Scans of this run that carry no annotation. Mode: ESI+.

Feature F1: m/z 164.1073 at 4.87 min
peak_mz | norm. int.
:--- | :---
164.109 | 100
146.081 | 13
145.047 | 7
121.035 | 13
117.055 | 10
113.017 | 13
110.058 | 9
98.983 | 4
95.068 | 6
94.065 | 13

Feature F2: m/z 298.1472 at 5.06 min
peak_mz | norm. int.
:--- | :---
298.145 | 100
296.237 | 10
296.135 | 12
282.160 | 20
261.156 | 15
241.220 | 17
229.041 | 17
221.095 | 11
218.056 | 10
194.132 | 12
189.791 | 17
186.023 | 10
175.046 | 13
174.103 | 14
171.129 | 14
158.027 | 10
152.110 | 29
151.111 | 61
146.028 | 9
145.954 | 20
140.144 | 10
138.022 | 17

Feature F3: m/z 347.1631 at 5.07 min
peak_mz | norm. int.
:--- | :---
347.165 | 100
313.232 | 14
313.005 | 11
298.115 | 14
296.168 | 10
273.032 | 12
256.017 | 12
249.038 | 11
247.128 | 14
247.000 | 15
245.154 | 10
244.157 | 11
240.105 | 12
195.137 | 12
195.084 | 15
193.093 | 10
186.150 | 17
164.104 | 10
149.132 | 11
132.015 | 10
116.018 | 22
115.038 | 13

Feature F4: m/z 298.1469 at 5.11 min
peak_mz | norm. int.
:--- | :---
298.143 | 100
296.146 | 92
282.110 | 75
276.204 | 47
274.944 | 45
271.020 | 69
257.250 | 73
255.974 | 94
250.950 | 51
224.023 | 51
221.041 | 69
181.983 | 86
179.060 | 55
163.963 | 45
163.035 | 59
151.110 | 96
140.135 | 45
132.007 | 47
131.091 | 55
129.073 | 55
95.085 | 57
81.066 | 71

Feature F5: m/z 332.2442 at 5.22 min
peak_mz | norm. int.
:--- | :---
332.245 | 100
294.151 | 5
288.037 | 5
284.017 | 7
274.166 | 5
255.165 | 6
247.121 | 4
241.960 | 5
228.982 | 6
227.201 | 7
227.032 | 5
219.018 | 6
214.057 | 6
202.996 | 6
167.074 | 4
151.975 | 4
151.120 | 7
149.061 | 12
145.051 | 4
135.002 | 4
128.995 | 4
109.104 | 5

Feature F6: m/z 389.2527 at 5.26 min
peak_mz | norm. int.
:--- | :---
389.253 | 100
387.237 | 44
387.182 | 15
387.140 | 14
381.155 | 8
374.146 | 9
346.139 | 12
345.997 | 10
299.001 | 8
283.117 | 8
251.045 | 11
248.980 | 8
216.112 | 7
193.121 | 9
167.019 | 8
132.089 | 7
131.084 | 9
124.089 | 8
122.029 | 7
120.082 | 7
118.921 | 11
94.076 | 8

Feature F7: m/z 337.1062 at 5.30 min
peak_mz | norm. int.
:--- | :---
337.104 | 100
335.119 | 4
335.047 | 5
318.288 | 5
318.130 | 6
316.662 | 5
311.995 | 7
308.014 | 7
289.178 | 4
255.007 | 6
252.166 | 6
216.005 | 4
209.034 | 4
205.988 | 6
184.072 | 8
175.148 | 7
174.994 | 7
149.134 | 4
135.011 | 9
133.100 | 6
131.049 | 7
117.023 | 6

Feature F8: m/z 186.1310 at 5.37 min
peak_mz | norm. int.
:--- | :---
186.131 | 75
181.123 | 23
176.000 | 11
165.113 | 8
164.119 | 17
163.115 | 100
163.037 | 13
162.011 | 8
159.967 | 12
153.069 | 17
145.105 | 13
144.996 | 8
125.064 | 16
112.976 | 8
99.062 | 9
79.022 | 16

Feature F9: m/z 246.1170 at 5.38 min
peak_mz | norm. int.
:--- | :---
246.116 | 100
230.092 | 9
228.111 | 19
227.078 | 11
226.066 | 8
223.027 | 7
200.116 | 11
200.099 | 12
196.206 | 16
189.057 | 11
188.068 | 9
183.073 | 7
173.026 | 15
157.052 | 10
154.114 | 17
142.125 | 19
131.049 | 10
125.094 | 10
124.082 | 9
107.085 | 8
99.084 | 15
76.020 | 8

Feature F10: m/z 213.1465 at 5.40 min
peak_mz | norm. int.
:--- | :---
213.147 | 100
207.010 | 10
199.042 | 10
195.102 | 10
182.157 | 6
176.068 | 9
175.078 | 11
171.011 | 8
170.964 | 7
166.125 | 7
166.019 | 9
162.010 | 18
155.039 | 13
143.986 | 8
135.035 | 15
132.927 | 10
132.012 | 7
125.985 | 6
122.074 | 16
107.040 | 6
102.972 | 7
100.992 | 8

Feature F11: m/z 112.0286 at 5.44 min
peak_mz | norm. int.
:--- | :---
112.028 | 100
106.018 | 11
99.020 | 19
93.022 | 27
90.945 | 9

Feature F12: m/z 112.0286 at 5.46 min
peak_mz | norm. int.
:--- | :---
112.031 | 100
97.014 | 9
93.019 | 16
84.015 | 34

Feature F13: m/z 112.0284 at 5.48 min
peak_mz | norm. int.
:--- | :---
112.029 | 100
102.022 | 9
100.033 | 7
99.013 | 19
93.016 | 20
90.009 | 11
75.043 | 8

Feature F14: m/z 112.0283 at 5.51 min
peak_mz | norm. int.
:--- | :---
112.027 | 100
106.014 | 10
99.020 | 24
99.000 | 13
97.007 | 5
93.019 | 75
84.016 | 25

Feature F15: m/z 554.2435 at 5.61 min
peak_mz | norm. int.
:--- | :---
554.246 | 100
538.279 | 3
537.239 | 3
536.236 | 11
522.230 | 2
520.271 | 2
519.232 | 7
518.228 | 17
510.237 | 2
502.248 | 2
501.226 | 2
500.217 | 18
489.204 | 3
467.898 | 2
464.193 | 2
437.458 | 2
292.061 | 2
284.051 | 4
191.070 | 2
186.966 | 2
179.117 | 2
149.135 | 2

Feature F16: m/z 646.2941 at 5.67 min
peak_mz | norm. int.
:--- | :---
644.010 | 10
574.214 | 6
573.260 | 6
572.256 | 21
557.246 | 6
556.268 | 8
556.174 | 7
555.242 | 40
554.246 | 100
554.140 | 8
537.251 | 7
536.228 | 12
518.230 | 9
500.219 | 15
489.048 | 6
430.986 | 6
337.110 | 10
327.100 | 6
312.102 | 6
126.026 | 6
86.098 | 8
84.043 | 6

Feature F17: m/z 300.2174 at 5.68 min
peak_mz | norm. int.
:--- | :---
300.221 | 100
295.225 | 21
283.169 | 21
262.973 | 29
247.085 | 23
238.933 | 21
234.036 | 29
232.102 | 25
231.048 | 21
222.121 | 25
208.117 | 28
204.151 | 28
188.096 | 42
188.063 | 24
187.042 | 29
175.043 | 83
161.998 | 26
150.010 | 25
149.132 | 25
128.070 | 70
123.081 | 26
85.027 | 28

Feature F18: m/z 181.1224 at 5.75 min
peak_mz | norm. int.
:--- | :---
181.124 | 100
177.972 | 4
165.997 | 8
163.058 | 7
159.971 | 9
145.107 | 8
113.967 | 4

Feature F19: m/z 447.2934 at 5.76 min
peak_mz | norm. int.
:--- | :---
447.293 | 100
445.246 | 7
445.133 | 6
407.839 | 7
405.226 | 5
404.151 | 5
403.240 | 6
376.884 | 6
375.082 | 5
373.060 | 5
345.048 | 7
313.089 | 5
256.026 | 5
251.008 | 6
248.995 | 6
245.035 | 7
188.944 | 5
169.017 | 5
154.943 | 5
140.071 | 6
136.062 | 7
119.087 | 5

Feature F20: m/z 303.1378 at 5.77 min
peak_mz | norm. int.
:--- | :---
303.136 | 68
301.144 | 12
286.124 | 14
285.133 | 43
276.994 | 16
275.028 | 11
257.012 | 14
230.085 | 13
209.069 | 16
188.128 | 11
184.013 | 14
183.101 | 12
182.099 | 32
167.091 | 11
155.129 | 33
154.124 | 100
142.119 | 16
133.015 | 13
132.022 | 13
126.038 | 11
115.099 | 12
88.013 | 17

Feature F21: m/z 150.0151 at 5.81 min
peak_mz | norm. int.
:--- | :---
150.016 | 100
147.026 | 16
132.102 | 32
128.019 | 31
126.979 | 23
105.035 | 23
79.051 | 25

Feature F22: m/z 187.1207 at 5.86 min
peak_mz | norm. int.
:--- | :---
187.121 | 100
174.966 | 6
165.077 | 27
163.963 | 7
163.117 | 18
163.006 | 10
159.100 | 8
155.103 | 7
155.061 | 10
144.994 | 11
142.072 | 14
142.049 | 15
109.100 | 6

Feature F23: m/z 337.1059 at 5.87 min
peak_mz | norm. int.
:--- | :---
337.107 | 100
317.211 | 6
310.992 | 5
310.967 | 6
307.183 | 8
301.061 | 7
297.046 | 7
279.121 | 5
271.020 | 6
253.253 | 6
243.026 | 6
239.048 | 5
230.087 | 6
228.026 | 11
218.049 | 6
214.925 | 6
213.006 | 6
211.136 | 5
183.984 | 6
182.989 | 7
171.973 | 7
160.079 | 7

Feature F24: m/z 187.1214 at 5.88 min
peak_mz | norm. int.
:--- | :---
187.121 | 100
183.017 | 10
182.953 | 9
176.078 | 8
173.120 | 12
171.007 | 12
165.121 | 5
165.073 | 22
164.980 | 6
163.117 | 5
158.061 | 4
157.976 | 4
152.983 | 5
146.104 | 9
109.101 | 9
105.038 | 9

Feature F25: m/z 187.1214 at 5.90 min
peak_mz | norm. int.
:--- | :---
187.122 | 100
174.079 | 8
164.117 | 9
164.064 | 3
164.021 | 7
163.933 | 4
163.120 | 5
163.004 | 9
162.976 | 7
157.024 | 3
148.986 | 6
147.031 | 5
141.065 | 6
127.100 | 6
116.951 | 9
112.992 | 6
93.025 | 7
85.028 | 6
82.042 | 6
75.027 | 8

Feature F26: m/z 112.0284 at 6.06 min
peak_mz | norm. int.
:--- | :---
112.030 | 100
106.966 | 7
103.023 | 14
99.019 | 26
97.875 | 10
93.020 | 12
90.947 | 10
90.017 | 16
84.017 | 12
75.010 | 11

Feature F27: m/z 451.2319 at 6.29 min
peak_mz | norm. int.
:--- | :---
451.228 | 100
449.660 | 5
449.166 | 5
415.200 | 6
412.994 | 6
396.272 | 6
396.169 | 6
396.096 | 6
384.152 | 5
351.033 | 6
345.970 | 6
321.940 | 5
307.145 | 5
277.007 | 5
242.942 | 5
213.168 | 8
203.140 | 6
184.950 | 7
174.105 | 9
173.078 | 11
172.100 | 9
117.059 | 5

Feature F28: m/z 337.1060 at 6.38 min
peak_mz | norm. int.
:--- | :---
337.103 | 100
331.118 | 5
317.207 | 5
307.138 | 6
294.063 | 7
288.031 | 4
272.287 | 5
262.983 | 8
245.118 | 7
237.196 | 8
236.128 | 5
225.079 | 4
198.058 | 7
169.017 | 4
153.114 | 4
149.044 | 4
132.010 | 49
131.002 | 4
121.094 | 9
109.044 | 5
106.917 | 5
95.089 | 6

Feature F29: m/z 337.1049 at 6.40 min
peak_mz | norm. int.
:--- | :---
337.105 | 100
335.185 | 6
319.189 | 6
318.246 | 6
292.133 | 7
287.903 | 7
275.048 | 4
270.949 | 5
263.014 | 6
260.989 | 6
244.901 | 8
240.002 | 7
238.888 | 4
233.156 | 6
205.119 | 7
184.072 | 6
153.055 | 7
132.015 | 12
130.998 | 5
113.056 | 7
93.070 | 7
85.027 | 7

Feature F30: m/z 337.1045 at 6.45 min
peak_mz | norm. int.
:--- | :---
337.104 | 100
335.215 | 12
326.002 | 8
315.079 | 7
299.055 | 8
289.985 | 6
282.972 | 6
278.028 | 6
262.950 | 9
248.919 | 6
243.019 | 6
227.998 | 8
215.007 | 6
212.172 | 6
212.094 | 6
180.881 | 7
167.022 | 7
149.105 | 6
132.011 | 5
122.028 | 9
111.081 | 6
106.069 | 6

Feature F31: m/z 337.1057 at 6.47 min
peak_mz | norm. int.
:--- | :---
337.104 | 100
318.275 | 6
303.102 | 7
299.204 | 6
298.017 | 6
284.897 | 9
264.088 | 7
262.981 | 6
252.073 | 5
251.067 | 5
244.061 | 6
235.076 | 8
224.932 | 6
209.079 | 8
180.052 | 6
173.144 | 7
146.976 | 6
131.004 | 8
129.073 | 6
121.101 | 8
121.068 | 14
86.007 | 5

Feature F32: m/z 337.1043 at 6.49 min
peak_mz | norm. int.
:--- | :---
337.109 | 100
335.220 | 11
332.075 | 7
324.983 | 8
323.658 | 7
315.014 | 7
297.135 | 6
283.911 | 7
250.887 | 7
248.003 | 9
243.023 | 7
239.037 | 5
236.167 | 6
194.001 | 5
169.023 | 7
157.081 | 7
149.010 | 6
147.091 | 5
131.004 | 5
122.025 | 5
95.086 | 8
94.066 | 5

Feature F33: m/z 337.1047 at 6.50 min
peak_mz | norm. int.
:--- | :---
337.106 | 100
335.109 | 5
335.048 | 5
319.228 | 4
317.201 | 4
264.207 | 4
263.008 | 10
245.178 | 5
244.993 | 5
236.046 | 4
236.013 | 4
233.191 | 5
218.965 | 4
194.006 | 6
191.146 | 8
188.984 | 4
185.026 | 7
149.012 | 11
146.026 | 4
133.106 | 4
131.003 | 6
112.027 | 6

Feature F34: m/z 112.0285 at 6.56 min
peak_mz | norm. int.
:--- | :---
112.028 | 100
110.018 | 6
102.024 | 8
99.020 | 4
97.021 | 9
96.005 | 5
93.020 | 20
88.022 | 7
84.015 | 24
75.010 | 8

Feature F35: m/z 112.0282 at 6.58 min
peak_mz | norm. int.
:--- | :---
112.028 | 100
110.015 | 9
109.035 | 10
99.020 | 11
93.019 | 11
84.018 | 12

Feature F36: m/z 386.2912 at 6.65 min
peak_mz | norm. int.
:--- | :---
386.291 | 100
384.190 | 5
355.010 | 6
349.667 | 5
335.014 | 5
332.084 | 5
322.058 | 6
317.145 | 6
312.947 | 5
312.115 | 6
310.995 | 9
279.939 | 6
277.137 | 5
233.939 | 5
232.129 | 7
231.116 | 5
184.070 | 8
183.038 | 6
165.165 | 7
109.097 | 6
95.082 | 8
85.030 | 15

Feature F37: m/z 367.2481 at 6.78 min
peak_mz | norm. int.
:--- | :---
367.247 | 100
365.304 | 9
365.226 | 7
348.186 | 9
347.189 | 7
346.028 | 7
337.006 | 9
307.343 | 9
303.113 | 8
300.888 | 9
295.004 | 7
290.944 | 12
266.952 | 9
251.111 | 7
241.022 | 7
219.172 | 11
210.901 | 11
210.094 | 7
208.946 | 7
172.978 | 11
124.997 | 11
109.100 | 9

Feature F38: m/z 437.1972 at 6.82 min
peak_mz | norm. int.
:--- | :---
435.227 | 100
426.679 | 20
405.027 | 23
399.182 | 23
396.893 | 20
381.082 | 25
379.169 | 51
353.035 | 20
346.152 | 21
343.979 | 21
327.044 | 23
310.710 | 27
310.162 | 23
240.947 | 20
229.003 | 32
215.021 | 20
208.989 | 20
169.086 | 19
161.139 | 28
130.049 | 23
123.055 | 39
110.074 | 20

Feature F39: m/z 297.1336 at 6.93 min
peak_mz | norm. int.
:--- | :---
297.132 | 34
285.184 | 7
261.154 | 7
257.255 | 6
253.094 | 10
249.126 | 6
246.981 | 6
244.113 | 6
240.058 | 8
230.075 | 8
213.149 | 6
204.047 | 7
175.982 | 7
175.039 | 5
137.121 | 7
135.080 | 6
134.067 | 14
133.066 | 100
133.041 | 12
117.962 | 7
116.115 | 5
116.016 | 7

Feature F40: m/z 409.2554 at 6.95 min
peak_mz | norm. int.
:--- | :---
409.256 | 100
407.252 | 10
388.288 | 7
339.151 | 10
335.090 | 8
334.094 | 8
330.023 | 9
319.023 | 6
302.083 | 7
296.112 | 8
295.169 | 8
284.074 | 7
241.096 | 8
220.965 | 7
216.023 | 6
215.151 | 9
208.990 | 8
198.136 | 6
182.962 | 8
118.092 | 7
117.091 | 8
99.081 | 11

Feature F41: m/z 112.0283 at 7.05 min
peak_mz | norm. int.
:--- | :---
112.027 | 100
97.008 | 14
93.018 | 25
88.998 | 7
88.024 | 24

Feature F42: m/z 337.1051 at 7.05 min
peak_mz | norm. int.
:--- | :---
337.105 | 100
335.311 | 6
335.226 | 7
317.215 | 10
312.205 | 6
296.136 | 10
291.137 | 10
283.124 | 9
279.157 | 10
274.153 | 8
268.045 | 12
262.999 | 6
256.013 | 11
255.202 | 6
251.098 | 8
249.088 | 7
233.080 | 6
227.999 | 7
216.147 | 8
149.019 | 7
115.053 | 7
85.102 | 6

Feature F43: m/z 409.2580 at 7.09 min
peak_mz | norm. int.
:--- | :---
409.257 | 100
370.117 | 9
362.005 | 8
348.207 | 9
340.976 | 10
331.308 | 8
324.026 | 12
267.963 | 13
262.062 | 16
251.054 | 9
249.002 | 12
240.969 | 12
233.089 | 15
219.173 | 11
191.182 | 9
175.070 | 8
171.070 | 12
162.025 | 8
160.070 | 9
159.082 | 11
153.073 | 11
149.011 | 12

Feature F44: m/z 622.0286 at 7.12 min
peak_mz | norm. int.
:--- | :---
622.031 | 100
613.305 | 2
558.018 | 3
540.004 | 9
529.177 | 3
477.982 | 3
469.222 | 2
455.983 | 6
415.954 | 3
413.977 | 4
395.952 | 2
393.975 | 5
391.975 | 6
344.036 | 3
339.265 | 2
311.946 | 2
289.949 | 2
247.932 | 3
246.921 | 3
245.936 | 5
185.945 | 2
184.075 | 5

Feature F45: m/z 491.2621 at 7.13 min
peak_mz | norm. int.
:--- | :---
491.266 | 100
472.278 | 5
445.248 | 5
444.772 | 6
433.026 | 5
428.087 | 4
400.034 | 4
395.090 | 4
359.972 | 5
334.131 | 5
321.978 | 5
293.984 | 4
271.203 | 4
261.175 | 4
221.991 | 7
208.994 | 5
193.157 | 4
184.072 | 14
177.011 | 6
156.057 | 4
141.020 | 5
130.998 | 5

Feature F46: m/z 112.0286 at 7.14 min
peak_mz | norm. int.
:--- | :---
112.028 | 100
99.021 | 24
97.028 | 24
97.008 | 13
93.021 | 30
89.002 | 19

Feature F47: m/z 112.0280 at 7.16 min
peak_mz | norm. int.
:--- | :---
112.029 | 100
108.030 | 11
107.014 | 9
106.017 | 11
101.948 | 8
100.010 | 8
99.016 | 10
97.029 | 9
93.019 | 26
84.015 | 9
79.018 | 11

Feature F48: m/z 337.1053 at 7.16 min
peak_mz | norm. int.
:--- | :---
337.103 | 100
335.215 | 14
326.678 | 12
300.163 | 13
296.223 | 12
293.096 | 15
264.992 | 12
263.733 | 14
261.061 | 12
261.018 | 12
257.184 | 13
245.196 | 12
245.035 | 12
244.080 | 13
243.002 | 13
214.041 | 12
203.180 | 15
196.977 | 15
170.856 | 11
153.042 | 12
121.105 | 12
119.086 | 21

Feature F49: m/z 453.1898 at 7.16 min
peak_mz | norm. int.
:--- | :---
453.192 | 100
446.191 | 6
444.796 | 8
438.351 | 6
427.999 | 7
376.899 | 6
362.106 | 6
346.963 | 7
332.206 | 6
319.075 | 5
314.975 | 6
303.161 | 6
248.006 | 9
227.160 | 5
193.955 | 5
184.076 | 10
172.024 | 8
170.012 | 5
153.056 | 6
135.081 | 6
111.970 | 5
81.035 | 9

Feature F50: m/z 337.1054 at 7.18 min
peak_mz | norm. int.
:--- | :---
337.104 | 100
335.219 | 16
335.185 | 12
310.061 | 7
306.135 | 13
298.999 | 7
271.200 | 7
262.987 | 6
234.148 | 6
224.977 | 11
198.991 | 9
194.941 | 7
193.122 | 7
192.974 | 7
183.071 | 6
169.015 | 8
150.067 | 5
139.039 | 7
124.081 | 5
122.026 | 7
96.937 | 5
95.084 | 8

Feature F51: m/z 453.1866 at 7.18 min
peak_mz | norm. int.
:--- | :---
453.191 | 100
451.271 | 14
450.751 | 10
441.756 | 8
432.702 | 6
420.022 | 6
413.164 | 6
395.066 | 8
378.027 | 6
347.871 | 6
338.993 | 6
324.007 | 7
257.107 | 8
248.032 | 8
243.970 | 13
229.065 | 8
224.942 | 6
195.114 | 7
184.077 | 23
132.965 | 6
119.086 | 8
86.990 | 6

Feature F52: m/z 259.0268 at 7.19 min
peak_mz | norm. int.
:--- | :---
259.027 | 41
243.069 | 11
242.118 | 8
241.077 | 13
240.272 | 27
225.047 | 11
224.058 | 14
223.051 | 100
202.989 | 16
201.099 | 13
193.033 | 6
186.988 | 16
184.992 | 20
184.960 | 8
173.089 | 8
167.022 | 31
166.976 | 7
161.077 | 10
149.011 | 53
131.983 | 8
131.003 | 37

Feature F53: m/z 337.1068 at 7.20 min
peak_mz | norm. int.
:--- | :---
337.102 | 100
335.215 | 12
335.139 | 9
331.215 | 7
327.116 | 7
316.142 | 11
300.324 | 7
299.210 | 7
295.997 | 7
289.880 | 7
289.270 | 6
269.098 | 8
247.057 | 11
245.110 | 8
217.200 | 10
184.969 | 11
165.069 | 9
149.012 | 9
146.062 | 7
139.115 | 10
133.065 | 8
130.998 | 8

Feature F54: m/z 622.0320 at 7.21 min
peak_mz | norm. int.
:--- | :---
622.033 | 100
619.399 | 13
606.391 | 5
540.007 | 9
475.992 | 4
444.330 | 5
427.317 | 5
426.324 | 13
408.316 | 5
396.313 | 9
393.977 | 4
309.948 | 6
294.278 | 4
292.926 | 4
282.276 | 7
274.936 | 7
269.933 | 5
264.272 | 4
248.919 | 4
212.921 | 4
184.077 | 4
183.073 | 4

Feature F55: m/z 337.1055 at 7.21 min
peak_mz | norm. int.
:--- | :---
337.105 | 100
335.147 | 5
317.118 | 8
314.957 | 6
292.085 | 10
283.101 | 10
281.197 | 6
267.993 | 5
256.752 | 12
249.015 | 7
247.013 | 6
245.010 | 6
243.033 | 8
242.048 | 9
228.980 | 8
227.043 | 6
193.024 | 6
191.038 | 6
136.085 | 6
131.009 | 6
119.050 | 6
113.064 | 11

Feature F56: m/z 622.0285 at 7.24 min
peak_mz | norm. int.
:--- | :---
622.031 | 100
620.414 | 8
619.405 | 8
618.473 | 4
606.381 | 6
558.017 | 4
540.005 | 11
475.982 | 7
444.338 | 5
427.326 | 5
426.323 | 6
408.310 | 6
393.982 | 5
373.965 | 4
353.962 | 3
331.954 | 6
300.075 | 3
287.949 | 4
264.272 | 4
193.204 | 3
136.932 | 3
125.994 | 4

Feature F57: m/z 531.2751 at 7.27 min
peak_mz | norm. int.
:--- | :---
531.274 | 25
397.199 | 5
263.128 | 14
133.065 | 14
120.089 | 9
119.086 | 100

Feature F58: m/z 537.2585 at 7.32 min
peak_mz | norm. int.
:--- | :---
417.204 | 6
416.215 | 22
415.211 | 98
281.138 | 14
184.075 | 13
136.085 | 10
135.080 | 29
129.053 | 6
124.059 | 13
123.055 | 93
120.089 | 18
119.085 | 100

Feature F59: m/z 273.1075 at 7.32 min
peak_mz | norm. int.
:--- | :---
273.103 | 73
254.100 | 12
245.093 | 26
236.086 | 54
221.030 | 24
219.016 | 12
215.074 | 17
214.091 | 14
209.032 | 23
206.071 | 100
187.066 | 14
160.045 | 15
149.016 | 20
148.995 | 17
139.035 | 38
135.080 | 56
135.033 | 11
126.025 | 29
120.088 | 17
119.083 | 13
117.070 | 11
107.087 | 13

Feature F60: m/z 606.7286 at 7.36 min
peak_mz | norm. int.
:--- | :---
606.725 | 100
598.227 | 27
598.159 | 12
597.719 | 17
564.204 | 11
526.203 | 43
525.691 | 31
521.187 | 17
516.689 | 21
516.274 | 11
514.162 | 11
504.191 | 20
503.185 | 25
423.110 | 11
324.897 | 10
288.769 | 13
194.115 | 15
193.030 | 11
184.072 | 22
146.019 | 12
131.103 | 11
122.063 | 12

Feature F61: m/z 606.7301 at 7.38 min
peak_mz | norm. int.
:--- | :---
606.730 | 100
598.238 | 15
597.727 | 34
597.343 | 17
591.269 | 14
526.200 | 26
521.201 | 21
508.173 | 15
505.759 | 13
503.231 | 14
503.194 | 25
436.227 | 15
367.199 | 15
261.028 | 16
259.105 | 15
247.803 | 15
189.007 | 16
185.078 | 14
184.074 | 32
181.025 | 15
161.094 | 13
127.038 | 20

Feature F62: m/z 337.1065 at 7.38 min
peak_mz | norm. int.
:--- | :---
337.104 | 100
335.223 | 83
335.151 | 9
312.996 | 8
310.929 | 8
296.912 | 9
279.172 | 9
276.998 | 7
276.043 | 9
255.049 | 6
254.975 | 7
245.187 | 8
222.045 | 8
205.161 | 11
205.004 | 8
170.019 | 9
169.019 | 15
146.110 | 7
144.993 | 9
136.047 | 7
135.002 | 11
131.000 | 6

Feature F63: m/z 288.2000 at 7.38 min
peak_mz | norm. int.
:--- | :---
286.284 | 57
271.018 | 69
270.282 | 60
270.156 | 80
262.109 | 86
246.101 | 89
233.074 | 89
232.165 | 57
218.151 | 100
214.158 | 51
201.148 | 69
201.110 | 89
198.091 | 77
187.983 | 54
167.146 | 97
158.097 | 57
146.099 | 63
136.114 | 100
121.027 | 69
119.088 | 71
100.077 | 57
87.026 | 54

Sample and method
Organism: Mus musculus
Acquired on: Bruker impact HD (Q-TOF)
Study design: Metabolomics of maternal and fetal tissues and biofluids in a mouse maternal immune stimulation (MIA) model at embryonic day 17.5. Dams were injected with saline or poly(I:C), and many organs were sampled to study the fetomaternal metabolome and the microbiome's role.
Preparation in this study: Tissue and biofluid extracts analysed by LC-MS/MS on a Bruker impact HD Q-TOF.
Treatment: poly(I:C) (maternal immune stimulation)
Material: fetal liver
Time: embryonic day 17.5
Project: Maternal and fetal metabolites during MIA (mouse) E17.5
